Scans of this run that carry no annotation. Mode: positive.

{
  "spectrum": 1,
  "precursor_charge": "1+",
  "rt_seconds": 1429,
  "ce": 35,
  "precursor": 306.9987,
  "mz_array": [265.8930,283.8393,283.1360,289.1367],
  "intensity_array": [100,7,5,4]
}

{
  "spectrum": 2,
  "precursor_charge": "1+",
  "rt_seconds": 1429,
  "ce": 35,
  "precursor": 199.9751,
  "mz_array": [159.0458,176.9647],
  "intensity_array": [100,3]
}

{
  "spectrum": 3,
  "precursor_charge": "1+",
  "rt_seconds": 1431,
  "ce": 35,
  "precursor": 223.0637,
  "mz_array": [207.0785,208.1876,209.0551,183.1617],
  "intensity_array": [100,19,10,5]
}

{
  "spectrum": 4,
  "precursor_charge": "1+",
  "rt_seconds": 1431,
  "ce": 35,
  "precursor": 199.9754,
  "mz_array": [158.9901,74.0674,176.8688],
  "intensity_array": [100,7,4]
}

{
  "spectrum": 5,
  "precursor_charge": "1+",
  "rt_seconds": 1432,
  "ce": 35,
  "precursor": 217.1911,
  "mz_array": [172.1398,175.8218,199.1605],
  "intensity_array": [100,7,5]
}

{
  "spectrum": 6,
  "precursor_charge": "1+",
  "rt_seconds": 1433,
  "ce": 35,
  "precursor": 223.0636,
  "mz_array": [207.0711,208.0729,209.1087,183.0341],
  "intensity_array": [100,21,10,6]
}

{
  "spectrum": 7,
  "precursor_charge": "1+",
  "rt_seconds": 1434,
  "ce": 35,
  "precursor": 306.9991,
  "mz_array": [265.8947,283.7518,289.2133],
  "intensity_array": [100,6,4]
}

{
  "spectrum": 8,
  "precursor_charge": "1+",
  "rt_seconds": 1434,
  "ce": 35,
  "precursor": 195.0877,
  "mz_array": [139.1013,154.9728,138.1265,178.0734,172.9467],
  "intensity_array": [100,84,36,11,3]
}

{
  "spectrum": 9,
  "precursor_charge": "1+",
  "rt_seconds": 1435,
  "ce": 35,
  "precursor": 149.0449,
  "mz_array": [133.0654,121.1469],
  "intensity_array": [100,5]
}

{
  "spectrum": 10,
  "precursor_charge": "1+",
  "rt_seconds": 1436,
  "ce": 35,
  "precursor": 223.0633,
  "mz_array": [207.1226,208.0918,209.0085,182.9884],
  "intensity_array": [100,18,11,5]
}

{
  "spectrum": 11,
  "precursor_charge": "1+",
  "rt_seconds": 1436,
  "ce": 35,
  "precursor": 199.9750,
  "mz_array": [159.0141,74.0700,176.9260],
  "intensity_array": [100,7,4]
}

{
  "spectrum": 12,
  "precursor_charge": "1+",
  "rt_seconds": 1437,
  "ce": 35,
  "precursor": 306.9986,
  "mz_array": [265.9280],
  "intensity_array": [100]
}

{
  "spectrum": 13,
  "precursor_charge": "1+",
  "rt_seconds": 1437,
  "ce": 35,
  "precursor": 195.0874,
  "mz_array": [139.0695,154.9722,138.0771,178.2222,172.8384,134.1630,179.1696],
  "intensity_array": [100,83,30,7,4,4,4]
}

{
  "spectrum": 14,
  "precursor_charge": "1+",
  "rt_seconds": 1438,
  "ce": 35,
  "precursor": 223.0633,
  "mz_array": [207.0897,208.0306,209.0578,183.0320],
  "intensity_array": [100,20,11,6]
}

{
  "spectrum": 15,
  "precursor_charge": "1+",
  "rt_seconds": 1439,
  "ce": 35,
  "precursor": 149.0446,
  "mz_array": [133.0643],
  "intensity_array": [100]
}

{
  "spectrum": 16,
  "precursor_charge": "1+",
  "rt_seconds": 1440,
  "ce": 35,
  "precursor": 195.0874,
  "mz_array": [139.1655,155.0236,138.0964,179.0801,178.0306,152.2005],
  "intensity_array": [100,83,26,7,5,3]
}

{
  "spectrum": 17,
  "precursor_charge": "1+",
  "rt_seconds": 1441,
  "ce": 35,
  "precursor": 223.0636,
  "mz_array": [207.1426,208.1035,209.0214,182.9960],
  "intensity_array": [100,18,11,6]
}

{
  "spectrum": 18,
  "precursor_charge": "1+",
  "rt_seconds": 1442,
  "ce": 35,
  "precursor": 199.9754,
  "mz_array": [158.9754,74.0825],
  "intensity_array": [100,7]
}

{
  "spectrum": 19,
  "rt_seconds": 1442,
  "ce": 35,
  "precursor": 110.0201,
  "mz_array": [110.0240,107.1469,107.9984,66.0302,52.9677],
  "intensity_array": [100,2,2,1,1]
}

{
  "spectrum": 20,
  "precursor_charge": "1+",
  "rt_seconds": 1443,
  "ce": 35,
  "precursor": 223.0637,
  "mz_array": [207.1123,208.0855,209.0543,182.9572],
  "intensity_array": [100,17,11,5]
}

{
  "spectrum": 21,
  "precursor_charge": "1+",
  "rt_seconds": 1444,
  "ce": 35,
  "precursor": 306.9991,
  "mz_array": [265.8886],
  "intensity_array": [100]
}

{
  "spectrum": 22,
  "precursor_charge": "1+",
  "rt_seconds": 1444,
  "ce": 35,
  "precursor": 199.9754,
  "mz_array": [159.0103],
  "intensity_array": [100]
}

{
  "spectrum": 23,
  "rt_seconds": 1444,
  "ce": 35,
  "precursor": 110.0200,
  "mz_array": [89.5853,98.4256],
  "intensity_array": [100,23]
}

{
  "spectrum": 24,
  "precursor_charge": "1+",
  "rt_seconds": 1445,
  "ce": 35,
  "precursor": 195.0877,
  "mz_array": [139.1416,154.9610,138.0835,177.9906,179.0655,172.9347],
  "intensity_array": [100,85,34,8,6,5]
}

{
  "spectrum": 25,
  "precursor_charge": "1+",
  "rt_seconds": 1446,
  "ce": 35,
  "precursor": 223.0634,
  "mz_array": [207.1060,208.1043,209.0134,183.0239],
  "intensity_array": [100,19,11,5]
}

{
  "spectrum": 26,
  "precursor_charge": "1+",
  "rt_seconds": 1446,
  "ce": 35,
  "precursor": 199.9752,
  "mz_array": [159.0060,74.0990],
  "intensity_array": [100,6]
}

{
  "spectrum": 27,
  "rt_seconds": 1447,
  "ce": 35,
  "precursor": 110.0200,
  "mz_array": [107.0266,104.9599,103.0165,69.0930],
  "intensity_array": [100,80,26,22]
}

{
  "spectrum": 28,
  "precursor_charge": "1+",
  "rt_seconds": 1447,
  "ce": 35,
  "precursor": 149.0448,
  "mz_array": [133.0036,121.0567],
  "intensity_array": [100,3]
}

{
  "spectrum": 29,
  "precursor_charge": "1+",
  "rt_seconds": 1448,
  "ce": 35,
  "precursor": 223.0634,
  "mz_array": [207.0726,208.0802,209.0844,183.0017],
  "intensity_array": [100,21,11,5]
}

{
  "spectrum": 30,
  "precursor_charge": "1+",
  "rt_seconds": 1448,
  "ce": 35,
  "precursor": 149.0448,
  "mz_array": [133.0318,121.1953],
  "intensity_array": [100,4]
}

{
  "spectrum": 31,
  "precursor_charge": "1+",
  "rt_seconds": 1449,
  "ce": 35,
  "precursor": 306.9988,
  "mz_array": [265.8778,283.7177],
  "intensity_array": [100,8]
}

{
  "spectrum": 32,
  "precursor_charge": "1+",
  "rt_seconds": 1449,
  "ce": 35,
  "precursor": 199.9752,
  "mz_array": [158.9906,74.0953,176.8609,100.1433],
  "intensity_array": [100,7,4,3]
}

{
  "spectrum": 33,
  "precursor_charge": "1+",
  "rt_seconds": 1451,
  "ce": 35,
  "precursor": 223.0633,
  "mz_array": [207.0454,208.0851,209.0544,182.9651],
  "intensity_array": [100,19,11,6]
}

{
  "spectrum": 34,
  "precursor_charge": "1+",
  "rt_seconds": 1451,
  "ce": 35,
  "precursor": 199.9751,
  "mz_array": [158.9284],
  "intensity_array": [100]
}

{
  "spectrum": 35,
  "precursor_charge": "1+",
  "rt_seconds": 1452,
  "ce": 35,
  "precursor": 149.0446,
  "mz_array": [133.0209,121.1449],
  "intensity_array": [100,4]
}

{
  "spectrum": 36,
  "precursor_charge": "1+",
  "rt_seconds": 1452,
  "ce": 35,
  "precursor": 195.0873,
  "mz_array": [139.1784,155.0267,138.0896,151.1760,179.0105,134.1118,178.0173],
  "intensity_array": [100,90,34,5,5,4,3]
}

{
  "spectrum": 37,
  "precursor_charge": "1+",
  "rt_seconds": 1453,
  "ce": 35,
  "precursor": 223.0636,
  "mz_array": [207.0759,208.1165,209.0983,183.0275],
  "intensity_array": [100,21,11,6]
}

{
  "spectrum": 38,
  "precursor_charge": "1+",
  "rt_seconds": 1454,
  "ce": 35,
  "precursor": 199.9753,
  "mz_array": [158.9920,74.0447,176.8641],
  "intensity_array": [100,6,4]
}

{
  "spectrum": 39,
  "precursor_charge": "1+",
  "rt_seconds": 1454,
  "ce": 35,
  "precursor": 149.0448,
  "mz_array": [133.1237,121.1779],
  "intensity_array": [100,4]
}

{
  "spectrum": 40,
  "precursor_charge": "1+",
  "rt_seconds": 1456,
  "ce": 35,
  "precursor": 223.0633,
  "mz_array": [207.0601,208.0990,209.0235,183.0354],
  "intensity_array": [100,20,12,5]
}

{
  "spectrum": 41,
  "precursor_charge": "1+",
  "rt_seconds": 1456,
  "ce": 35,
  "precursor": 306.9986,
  "mz_array": [265.8564],
  "intensity_array": [100]
}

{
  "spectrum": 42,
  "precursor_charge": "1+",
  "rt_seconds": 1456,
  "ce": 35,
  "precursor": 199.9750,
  "mz_array": [159.0041,74.0503],
  "intensity_array": [100,6]
}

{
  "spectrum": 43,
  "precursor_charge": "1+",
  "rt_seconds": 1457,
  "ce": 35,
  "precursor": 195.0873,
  "mz_array": [155.0027,138.1333,178.1443,179.2254,159.8309,173.1117,134.0910],
  "intensity_array": [100,41,8,7,4,4,3]
}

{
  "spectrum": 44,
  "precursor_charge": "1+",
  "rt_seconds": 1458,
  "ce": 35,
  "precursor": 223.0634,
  "mz_array": [207.0911,208.1440,209.0819,183.1188],
  "intensity_array": [100,19,10,4]
}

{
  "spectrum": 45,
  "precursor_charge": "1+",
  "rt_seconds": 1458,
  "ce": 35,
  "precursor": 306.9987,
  "mz_array": [265.9632,283.8348,283.1284],
  "intensity_array": [100,6,4]
}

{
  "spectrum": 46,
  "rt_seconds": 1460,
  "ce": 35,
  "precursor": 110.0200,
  "mz_array": [107.0534,91.9548,69.0522,81.0996,65.9258],
  "intensity_array": [100,79,69,21,20]
}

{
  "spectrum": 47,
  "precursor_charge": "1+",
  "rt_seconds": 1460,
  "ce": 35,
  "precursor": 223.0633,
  "mz_array": [207.0744,208.1426,209.0684,183.0057],
  "intensity_array": [100,20,10,5]
}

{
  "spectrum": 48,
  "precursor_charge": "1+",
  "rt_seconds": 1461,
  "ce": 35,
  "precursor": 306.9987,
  "mz_array": [266.0576,283.1906,283.8620],
  "intensity_array": [100,5,4]
}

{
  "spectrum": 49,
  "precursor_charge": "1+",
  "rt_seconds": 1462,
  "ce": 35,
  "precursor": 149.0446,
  "mz_array": [133.0243,121.0856],
  "intensity_array": [100,4]
}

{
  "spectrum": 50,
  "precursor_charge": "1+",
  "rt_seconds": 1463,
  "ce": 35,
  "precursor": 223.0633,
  "mz_array": [207.1018,208.0965,209.0748,182.9499],
  "intensity_array": [100,21,11,6]
}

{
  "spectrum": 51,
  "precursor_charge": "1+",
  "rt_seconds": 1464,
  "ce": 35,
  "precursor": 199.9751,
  "mz_array": [158.9490,74.0820,176.8343],
  "intensity_array": [100,7,3]
}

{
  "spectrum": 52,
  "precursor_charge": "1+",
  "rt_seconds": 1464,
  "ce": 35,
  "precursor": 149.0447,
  "mz_array": [133.0165,121.0502],
  "intensity_array": [100,4]
}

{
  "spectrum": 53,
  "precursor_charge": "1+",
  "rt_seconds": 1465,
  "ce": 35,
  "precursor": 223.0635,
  "mz_array": [207.1043,208.0930,209.0502,182.9548],
  "intensity_array": [100,19,11,5]
}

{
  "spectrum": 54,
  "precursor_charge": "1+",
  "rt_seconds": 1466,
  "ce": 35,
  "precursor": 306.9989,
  "mz_array": [265.8986],
  "intensity_array": [100]
}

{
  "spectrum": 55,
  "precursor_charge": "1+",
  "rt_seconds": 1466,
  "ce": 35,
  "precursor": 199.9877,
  "mz_array": [158.9453,74.1037,176.8326],
  "intensity_array": [100,7,3]
}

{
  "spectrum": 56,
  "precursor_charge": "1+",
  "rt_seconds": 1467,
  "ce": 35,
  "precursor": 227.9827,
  "mz_array": [187.0032],
  "intensity_array": [100]
}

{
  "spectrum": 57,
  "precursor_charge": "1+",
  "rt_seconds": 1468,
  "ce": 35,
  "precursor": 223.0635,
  "mz_array": [207.0962,208.1292,209.0730,183.0893],
  "intensity_array": [100,20,10,5]
}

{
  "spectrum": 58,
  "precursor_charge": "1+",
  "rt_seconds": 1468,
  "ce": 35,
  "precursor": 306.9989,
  "mz_array": [265.9215,283.2971,284.0543],
  "intensity_array": [100,6,4]
}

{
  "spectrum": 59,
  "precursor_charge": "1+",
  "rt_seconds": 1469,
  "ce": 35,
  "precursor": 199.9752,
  "mz_array": [158.9845],
  "intensity_array": [100]
}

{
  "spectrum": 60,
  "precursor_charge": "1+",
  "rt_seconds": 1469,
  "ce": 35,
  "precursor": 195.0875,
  "mz_array": [139.1780,155.0029,178.0930,179.1875,172.9628,184.2083],
  "intensity_array": [100,79,7,4,3,3]
}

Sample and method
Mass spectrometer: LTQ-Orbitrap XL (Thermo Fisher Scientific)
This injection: a blank or control run
Study: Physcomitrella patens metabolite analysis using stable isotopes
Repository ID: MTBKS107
